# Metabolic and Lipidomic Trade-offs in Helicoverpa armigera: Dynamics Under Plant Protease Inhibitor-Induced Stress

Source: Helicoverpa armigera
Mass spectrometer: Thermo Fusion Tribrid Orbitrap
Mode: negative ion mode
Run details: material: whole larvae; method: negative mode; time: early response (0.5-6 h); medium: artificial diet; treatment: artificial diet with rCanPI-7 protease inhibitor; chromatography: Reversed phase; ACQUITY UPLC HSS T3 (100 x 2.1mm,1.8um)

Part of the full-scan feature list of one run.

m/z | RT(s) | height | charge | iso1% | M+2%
533.326 | 278 | 1.8e4 | 1 | 31 | -
887.425 | 278 | 9.6e3 | - | - | -
422.140 | 281 | 8.4e4 | 1 | 26 | -
447.307 | 281 | 3.7e4 | 1 | 26 | 28
406.145 | 281 | 3.6e4 | 1 | 21 | -
654.359 | 281 | 1.7e4 | 1 | 50 | -
717.506 | 281 | 1.5e4 | 1 | 60 | -
403.145 | 281 | 1.4e4 | - | - | -
609.400 | 281 | 1.3e4 | - | - | -
393.137 | 281 | 1.2e4 | - | - | -
428.961 | 281 | 1.1e4 | - | - | -
393.301 | 281 | 9.6e3 | - | - | -
437.278 | 281 | 9.3e3 | - | - | -
378.151 | 283 | 3.0e4 | 1 | 19 | -
464.878 | 283 | 1.4e4 | - | - | -
874.545 | 283 | 1.4e4 | 1 | 61 | -
406.257 | 283 | 1.0e4 | - | - | -
334.251 | 284 | 2.5e4 | - | - | -
344.280 | 284 | 1.5e4 | - | - | -
611.299 | 286 | 8.1e4 | 1 | 38 | 32
689.315 | 286 | 3.1e4 | - | - | -
638.318 | 286 | 2.5e4 | 1 | 43 | -
340.285 | 286 | 1.3e4 | - | - | -
735.305 | 286 | 1.0e4 | - | - | -
1044.273 | 288 | 1.2e4 | 1 | 43 | -
762.295 | 288 | 1.2e4 | - | - | -
902.282 | 288 | 9.7e3 | - | - | -
766.307 | 288 | 9.2e3 | - | - | -
704.336 | 290 | 8.0e4 | 1 | 33 | 7
772.324 | 290 | 5.7e4 | 1 | 32 | -
840.311 | 290 | 3.4e4 | 1 | 40 | -
858.550 | 290 | 2.4e4 | 1 | 68 | -
558.333 | 290 | 1.7e4 | - | - | -
543.177 | 290 | 1.6e4 | - | - | -
626.320 | 290 | 1.4e4 | - | - | -
694.308 | 290 | 1.3e4 | - | - | -
933.646 | 290 | 1.2e4 | - | - | -
854.519 | 290 | 1.2e4 | - | - | -
723.409 | 292 | 4.1e4 | - | - | -
407.202 | 292 | 2.6e4 | 1 | 26 | -
976.286 | 292 | 2.0e4 | - | - | -
326.270 | 292 | 1.8e4 | - | - | -
909.303 | 292 | 1.2e4 | - | - | -
679.152 | 292 | 1.1e4 | - | - | -
696.405 | 292 | 9.2e3 | - | - | -
677.404 | 292 | 9.1e3 | - | - | -
719.522 | 293 | 4.1e4 | 1 | 40 | -
837.402 | 293 | 2.8e4 | 1 | 47 | -
475.190 | 293 | 2.5e4 | - | - | -
759.386 | 293 | 2.4e4 | 1 | 45 | 41
739.454 | 293 | 1.8e4 | 1 | 49 | -
611.165 | 293 | 1.4e4 | - | - | -
714.404 | 293 | 1.3e4 | - | - | -
752.438 | 293 | 1.1e4 | - | - | -
898.270 | 293 | 1.1e4 | - | - | -
745.453 | 295 | 2.9e4 | 1 | 43 | -
856.534 | 295 | 2.6e4 | 1 | 49 | -
437.258 | 295 | 1.2e4 | - | - | -
725.439 | 297 | 2.9e4 | 1 | 37 | -
1141.711 | 297 | 1.8e4 | 1 | 94 | -
793.279 | 297 | 1.4e4 | - | - | -
673.319 | 297 | 1.1e4 | - | - | -
482.957 | 297 | 1.1e4 | - | - | -
626.344 | 297 | 1.1e4 | - | - | -
788.509 | 297 | 9.9e3 | - | - | -
471.242 | 299 | 4.0e4 | 1 | 26 | -
763.203 | 299 | 3.5e4 | 1 | 30 | -
949.605 | 299 | 3.1e4 | 1 | 64 | -
927.657 | 299 | 2.8e4 | 1 | 64 | -
553.270 | 299 | 2.2e4 | 1 | 48 | -
779.450 | 299 | 2.2e4 | 1 | 41 | -
813.410 | 299 | 1.9e4 | 1 | 51 | -
549.313 | 299 | 1.7e4 | - | - | -
754.339 | 299 | 1.6e4 | 1 | 62 | -
702.393 | 299 | 1.6e4 | - | - | -
299.223 | 299 | 1.3e4 | - | - | -
1121.580 | 299 | 1.1e4 | - | - | -
604.344 | 299 | 1.1e4 | - | - | -
735.348 | 299 | 1.1e4 | - | - | -
472.364 | 300 | 9.6e4 | 1 | 32 | -
372.124 | 300 | 9.2e4 | 1 | 14 | -
653.427 | 300 | 8.5e4 | 1 | 43 | -
339.215 | 300 | 7.9e4 | 1 | 17 | -
698.287 | 300 | 7.4e4 | 1 | 42 | 9
671.268 | 300 | 7.1e4 | 1 | 40 | 31
538.333 | 300 | 4.6e4 | 1 | 36 | -
623.453 | 300 | 4.6e4 | - | - | -
559.342 | 300 | 4.2e4 | 1 | 34 | -
771.421 | 300 | 3.6e4 | - | - | -
643.398 | 300 | 2.4e4 | 1 | 29 | -
724.412 | 300 | 2.0e4 | - | - | -
328.126 | 300 | 1.9e4 | 1 | 29 | -
479.310 | 300 | 1.7e4 | - | - | -
775.305 | 300 | 1.6e4 | 1 | 53 | -
227.201 | 300 | 1.4e4 | - | - | -
395.114 | 300 | 1.3e4 | - | - | -
963.425 | 300 | 1.3e4 | - | - | -
433.332 | 300 | 1.1e4 | - | - | -
552.334 | 300 | 1.1e4 | - | - | -
883.630 | 300 | 1.1e4 | - | - | -
737.345 | 300 | 1.1e4 | - | - | -
676.327 | 300 | 1.1e4 | - | - | -
744.314 | 300 | 1.1e4 | - | - | -
770.497 | 300 | 9.2e3 | 1 | 70 | -
283.264 | 302 | 3.8e4 | - | - | -
353.130 | 302 | 2.9e4 | - | - | -
325.132 | 302 | 2.2e4 | - | - | -
466.302 | 302 | 2.1e4 | - | - | -
608.339 | 302 | 1.8e4 | - | - | -
509.330 | 302 | 1.5e4 | - | - | -
346.100 | 302 | 1.4e4 | - | - | -
300.902 | 302 | 1.3e4 | - | - | -
461.312 | 302 | 1.0e4 | - | - | -
429.150 | 302 | 9.5e3 | - | - | -
594.377 | 304 | 7.4e4 | 1 | 27 | -
328.135 | 304 | 4.7e4 | 1 | 13 | -
361.163 | 304 | 4.0e4 | 1 | 24 | -
462.878 | 304 | 2.8e4 | - | - | -
446.289 | 304 | 2.6e4 | - | - | -
343.121 | 304 | 2.6e4 | - | - | -
396.890 | 304 | 2.4e4 | - | - | -
327.290 | 304 | 2.3e4 | - | - | -
414.135 | 304 | 1.2e4 | - | - | -
662.365 | 304 | 1.0e4 | - | - | -
394.890 | 306 | 3.9e4 | - | - | -
481.299 | 306 | 1.8e4 | - | - | -
624.456 | 306 | 1.7e4 | - | - | -
563.289 | 306 | 1.4e4 | - | - | -
520.859 | 306 | 1.0e4 | - | - | -
489.277 | 306 | 9.6e3 | - | - | -
360.267 | 308 | 3.9e4 | 1 | 25 | 35
530.866 | 308 | 3.2e4 | - | - | -
440.888 | 308 | 2.3e4 | - | - | -
438.874 | 308 | 1.1e4 | - | - | -
370.886 | 308 | 1.0e4 | - | - | -
588.825 | 308 | 9.6e3 | - | - | -
390.880 | 308 | 9.2e3 | - | - | -
370.296 | 309 | 6.1e4 | 1 | 21 | -
498.915 | 309 | 1.8e4 | 3 | 78 | -
603.426 | 309 | 1.6e4 | - | - | -
349.241 | 309 | 9.2e3 | - | - | -
637.432 | 311 | 2.4e4 | 1 | 43 | -
393.893 | 311 | 1.4e4 | - | - | -
694.308 | 311 | 1.3e4 | - | - | -
366.301 | 311 | 1.1e4 | - | - | -
548.296 | 313 | 9.2e4 | 1 | 27 | -
704.336 | 313 | 7.0e4 | 1 | 33 | -
616.284 | 313 | 6.3e4 | 1 | 30 | -
684.271 | 313 | 4.5e4 | 1 | 23 | -
752.259 | 313 | 3.5e4 | 1 | 29 | -
840.311 | 313 | 3.1e4 | 1 | 46 | -
356.129 | 313 | 3.1e4 | - | - | -
908.299 | 313 | 2.8e4 | 1 | 32 | -
820.246 | 313 | 2.5e4 | 1 | 30 | -
888.234 | 313 | 1.8e4 | 1 | 33 | -
1044.273 | 313 | 1.5e4 | - | - | -
558.333 | 313 | 1.5e4 | - | - | -
737.357 | 313 | 1.4e4 | 1 | 61 | -
762.295 | 313 | 1.2e4 | - | - | -
956.221 | 313 | 1.1e4 | - | - | -
902.281 | 313 | 1.0e4 | - | - | -
746.242 | 313 | 9.6e3 | - | - | -
772.324 | 315 | 5.0e4 | - | - | -
640.370 | 315 | 4.4e4 | 1 | 35 | -
352.285 | 315 | 3.0e4 | - | - | -
976.286 | 315 | 2.2e4 | 1 | 50 | -
265.950 | 315 | 1.0e4 | - | - | -
898.269 | 315 | 1.0e4 | - | - | -
606.255 | 315 | 1.0e4 | - | - | -
691.368 | 317 | 5.1e4 | 1 | 38 | -
365.230 | 317 | 2.8e4 | 1 | 25 | -
759.354 | 317 | 1.8e4 | 1 | 33 | -
428.186 | 318 | 2.0e4 | - | - | -
494.288 | 318 | 1.6e4 | 1 | 37 | -
532.865 | 318 | 1.4e4 | - | - | -
501.205 | 318 | 9.4e3 | - | - | -
562.276 | 318 | 9.4e3 | - | - | -
474.192 | 320 | 2.2e4 | - | - | -
624.369 | 320 | 1.5e4 | - | - | -
277.122 | 320 | 1.4e4 | - | - | -
433.218 | 320 | 1.3e4 | - | - | -
679.366 | 320 | 9.4e3 | - | - | -
464.163 | 320 | 9.2e3 | - | - | -
667.264 | 322 | 6.7e4 | 1 | 35 | -
653.345 | 322 | 2.8e4 | 1 | 37 | -
469.912 | 322 | 2.3e4 | - | - | -
598.332 | 322 | 1.5e4 | - | - | -
629.384 | 322 | 1.2e4 | - | - | -
697.340 | 322 | 1.0e4 | - | - | -
508.340 | 324 | 3.4e4 | 1 | 24 | -
432.865 | 324 | 1.6e4 | - | - | -
594.843 | 324 | 1.5e4 | - | - | -
415.321 | 324 | 1.2e4 | - | - | -
578.868 | 325 | 8.1e4 | - | - | -
506.325 | 325 | 6.0e4 | 1 | 26 | -
605.888 | 325 | 1.8e4 | - | - | -
523.273 | 327 | 5.6e4 | 1 | 29 | -
504.864 | 327 | 3.3e4 | - | - | -
398.140 | 327 | 1.7e4 | - | - | -
502.849 | 327 | 1.2e4 | - | - | -
574.848 | 327 | 1.1e4 | - | - | -
434.862 | 327 | 9.9e3 | - | - | -
409.295 | 329 | 4.2e4 | 1 | 29 | -
572.851 | 329 | 3.0e4 | - | - | -
368.889 | 329 | 3.0e4 | - | - | -
436.877 | 329 | 2.9e4 | - | - | -
353.142 | 329 | 2.7e4 | - | - | -
333.938 | 329 | 1.8e4 | - | - | -
500.852 | 329 | 1.7e4 | - | - | -
537.900 | 329 | 1.7e4 | - | - | -
506.861 | 329 | 1.4e4 | - | - | -
570.836 | 329 | 1.3e4 | - | - | -
638.824 | 329 | 9.8e3 | - | - | -
568.840 | 331 | 1.9e4 | - | - | -
636.827 | 331 | 1.6e4 | - | - | -
296.890 | 331 | 1.2e4 | - | - | -
662.828 | 331 | 1.2e4 | - | - | -
364.877 | 331 | 1.1e4 | - | - | -
416.317 | 331 | 1.0e4 | - | - | -
360.974 | 331 | 1.0e4 | - | - | -
435.893 | 331 | 9.3e3 | - | - | -
734.829 | 333 | 1.7e4 | - | - | -
531.276 | 333 | 1.4e4 | - | - | -
704.815 | 333 | 1.2e4 | - | - | -
467.265 | 333 | 1.1e4 | - | - | -
600.853 | 333 | 1.1e4 | - | - | -
706.811 | 333 | 1.0e4 | - | - | -
772.802 | 333 | 9.2e3 | - | - | -
412.192 | 334 | 2.3e4 | - | - | -
445.189 | 334 | 2.0e4 | - | - | -
667.532 | 334 | 1.9e4 | - | - | -
743.437 | 334 | 1.3e4 | 1 | 51 | -
657.401 | 334 | 9.7e3 | - | - | -
429.195 | 336 | 8.2e4 | 1 | 27 | -
646.856 | 336 | 6.1e4 | - | - | -
714.843 | 336 | 4.1e4 | - | - | -
253.217 | 336 | 3.6e4 | 1 | 16 | -
672.859 | 336 | 3.3e4 | - | - | -
589.901 | 336 | 2.9e4 | - | - | -
782.830 | 336 | 2.7e4 | - | - | -
860.846 | 336 | 2.2e4 | - | - | -
622.792 | 336 | 1.9e4 | - | - | -
708.826 | 336 | 1.9e4 | - | - | -
583.494 | 336 | 1.7e4 | - | - | -
690.780 | 336 | 1.5e4 | - | - | -
850.818 | 336 | 1.5e4 | - | - | -
634.890 | 336 | 1.3e4 | - | - | -
496.949 | 336 | 1.2e4 | - | - | -
353.306 | 336 | 1.1e4 | - | - | -
758.767 | 336 | 1.1e4 | - | - | -
844.801 | 336 | 1.1e4 | - | - | -
730.815 | 336 | 1.1e4 | - | - | -
650.868 | 338 | 8.8e4 | 1 | 15 | -
718.855 | 338 | 5.5e4 | 1 | 21 | -
792.859 | 338 | 4.7e4 | 1 | 19 | -
854.830 | 338 | 2.1e4 | - | - | -
282.855 | 338 | 2.0e4 | - | - | -
328.861 | 338 | 2.0e4 | - | - | -
566.902 | 338 | 1.7e4 | - | - | -
808.833 | 338 | 1.5e4 | - | - | -
716.840 | 338 | 1.4e4 | - | - | -
668.840 | 338 | 1.2e4 | - | - | -
480.800 | 338 | 9.4e3 | - | - | -
724.872 | 340 | 8.7e4 | 1 | 13 | -
350.843 | 340 | 3.7e4 | - | - | -
786.842 | 340 | 3.6e4 | 1 | 21 | -
512.359 | 340 | 2.5e4 | - | - | -
740.846 | 340 | 2.0e4 | - | - | -
702.878 | 340 | 9.4e3 | - | - | -
451.343 | 340 | 9.2e3 | - | - | -
460.304 | 341 | 3.4e4 | 1 | 39 | -
500.208 | 341 | 3.2e4 | 1 | 31 | -
587.299 | 341 | 2.6e4 | 1 | 44 | 35
394.323 | 341 | 2.3e4 | - | - | -
528.291 | 341 | 2.1e4 | - | - | -
665.316 | 341 | 1.5e4 | - | - | -
568.195 | 341 | 1.5e4 | - | - | -
596.279 | 341 | 1.3e4 | - | - | -
664.267 | 341 | 9.8e3 | - | - | -
649.333 | 343 | 7.8e4 | 1 | 38 | -
717.321 | 343 | 4.6e4 | 1 | 41 | -
785.308 | 343 | 4.3e4 | 1 | 31 | -
853.295 | 343 | 2.9e4 | 1 | 43 | -
989.270 | 343 | 1.5e4 | - | - | -
1057.257 | 343 | 1.4e4 | - | - | -
583.883 | 343 | 1.4e4 | - | - | -
490.179 | 343 | 1.2e4 | - | - | -
639.304 | 343 | 1.1e4 | - | - | -
571.317 | 343 | 1.1e4 | - | - | -
779.291 | 343 | 1.1e4 | - | - | -
711.304 | 343 | 9.3e3 | - | - | -
921.282 | 345 | 2.1e4 | - | - | -
455.211 | 347 | 3.7e4 | - | - | -
454.202 | 347 | 2.5e4 | - | - | -
502.330 | 347 | 1.0e4 | - | - | -
260.873 | 349 | 3.3e4 | - | - | -
715.370 | 349 | 2.3e4 | 1 | 49 | -
551.182 | 349 | 2.1e4 | - | - | -
294.953 | 349 | 2.1e4 | - | - | -
724.459 | 349 | 1.5e4 | - | - | -
594.865 | 349 | 1.1e4 | - | - | -
721.537 | 350 | 8.3e4 | 1 | 46 | 11
468.896 | 350 | 7.2e4 | 1 | 10 | -
609.510 | 350 | 6.7e4 | 1 | 43 | -
362.941 | 350 | 3.6e4 | - | - | -
390.901 | 350 | 3.4e4 | - | - | -
412.289 | 350 | 3.2e4 | 1 | 25 | -
458.888 | 350 | 3.1e4 | - | - | -
428.293 | 350 | 3.0e4 | - | - | -
339.200 | 350 | 2.9e4 | - | - | -
509.330 | 350 | 2.9e4 | 1 | 27 | -
554.805 | 350 | 2.5e4 | - | - | -
523.364 | 350 | 1.9e4 | 1 | 33 | -
707.474 | 350 | 1.8e4 | - | - | -
749.128 | 350 | 1.5e4 | - | - | -
625.469 | 350 | 1.3e4 | - | - | -
693.547 | 350 | 1.3e4 | - | - | -
479.268 | 350 | 1.0e4 | - | - | -
422.161 | 350 | 1.0e4 | - | - | -
594.853 | 350 | 9.6e3 | - | - | -
559.473 | 352 | 7.9e4 | 1 | 36 | -
347.220 | 352 | 7.1e4 | 1 | 24 | -
387.114 | 352 | 6.9e4 | 1 | 16 | -
242.943 | 352 | 6.4e4 | - | - | -
466.166 | 352 | 6.1e4 | 1 | 28 | -
473.282 | 352 | 5.7e4 | 1 | 30 | -
285.243 | 352 | 4.9e4 | 1 | 18 | -
309.170 | 352 | 4.6e4 | 1 | 24 | 95
299.919 | 352 | 4.4e4 | - | - | -
454.113 | 352 | 4.3e4 | - | - | -
455.112 | 352 | 4.2e4 | - | - | -
451.114 | 352 | 4.1e4 | 1 | 23 | 63
325.184 | 352 | 4.1e4 | 1 | 20 | -
609.474 | 352 | 3.9e4 | 1 | 34 | -
495.315 | 352 | 3.5e4 | 1 | 30 | -
507.315 | 352 | 3.3e4 | 1 | 33 | -
695.521 | 352 | 3.1e4 | 1 | 41 | -
456.113 | 352 | 3.1e4 | - | - | -
236.105 | 352 | 3.0e4 | - | - | -
329.152 | 352 | 2.9e4 | 1 | 24 | 41
341.108 | 352 | 2.6e4 | - | - | -
526.876 | 352 | 2.6e4 | - | - | -
254.926 | 352 | 2.6e4 | - | - | -
485.258 | 352 | 2.1e4 | 1 | 36 | -
483.195 | 352 | 1.9e4 | - | - | -
297.153 | 352 | 1.9e4 | - | - | -
581.455 | 352 | 1.9e4 | - | - | -
543.299 | 352 | 1.7e4 | - | - | -
328.168 | 352 | 1.7e4 | - | - | -
711.406 | 352 | 1.6e4 | 1 | 53 | -
279.242 | 352 | 1.6e4 | - | - | -
326.903 | 352 | 1.6e4 | - | - | -
507.875 | 352 | 1.5e4 | - | - | -
415.207 | 352 | 1.5e4 | - | - | -
823.132 | 352 | 1.4e4 | - | - | -
231.931 | 352 | 1.4e4 | - | - | -
470.160 | 352 | 1.4e4 | - | - | -
398.886 | 352 | 1.3e4 | - | - | -
440.074 | 352 | 1.3e4 | - | - | -
226.966 | 352 | 1.2e4 | - | - | -
481.353 | 352 | 1.1e4 | - | - | -
681.140 | 352 | 1.1e4 | - | - | -
674.123 | 352 | 1.1e4 | - | - | -
523.089 | 352 | 1.1e4 | - | - | -
786.493 | 352 | 9.4e3 | - | - | -
536.884 | 354 | 6.4e4 | - | - | -
457.112 | 354 | 6.2e4 | 1 | 20 | 44
642.395 | 354 | 5.4e4 | 1 | 51 | 12
332.921 | 354 | 2.9e4 | - | - | -
643.419 | 354 | 2.8e4 | 1 | 34 | -
627.424 | 354 | 2.6e4 | 1 | 38 | -
587.431 | 354 | 2.4e4 | 1 | 41 | -
458.879 | 354 | 2.4e4 | - | - | -
430.928 | 354 | 2.2e4 | - | - | -
390.892 | 354 | 2.0e4 | - | - | -
254.917 | 354 | 1.9e4 | - | - | -
526.866 | 354 | 1.7e4 | - | - | -
606.135 | 354 | 1.7e4 | 1 | 39 | -
377.085 | 354 | 1.6e4 | - | - | -
619.170 | 354 | 1.6e4 | - | - | -
393.186 | 354 | 1.3e4 | - | - | -
779.394 | 354 | 1.3e4 | - | - | -
817.115 | 354 | 1.3e4 | - | - | -
415.285 | 354 | 1.2e4 | - | - | -
221.154 | 354 | 1.1e4 | - | - | -
538.148 | 354 | 1.1e4 | - | - | -
613.153 | 354 | 1.0e4 | - | - | -
983.358 | 354 | 9.6e3 | - | - | -
485.068 | 356 | 8.0e4 | 1 | 16 | 13
603.113 | 356 | 6.1e4 | 1 | 27 | 14
607.459 | 356 | 5.5e4 | 1 | 41 | -
557.108 | 356 | 3.6e4 | 1 | 33 | -
418.830 | 356 | 3.4e4 | - | - | -
513.063 | 356 | 2.9e4 | - | - | -
486.817 | 356 | 2.8e4 | - | - | -
455.101 | 356 | 2.5e4 | - | - | -
535.355 | 356 | 2.5e4 | 1 | 44 | 33
687.157 | 356 | 1.9e4 | - | - | -
405.267 | 356 | 1.5e4 | - | - | -
545.385 | 356 | 1.4e4 | - | - | -
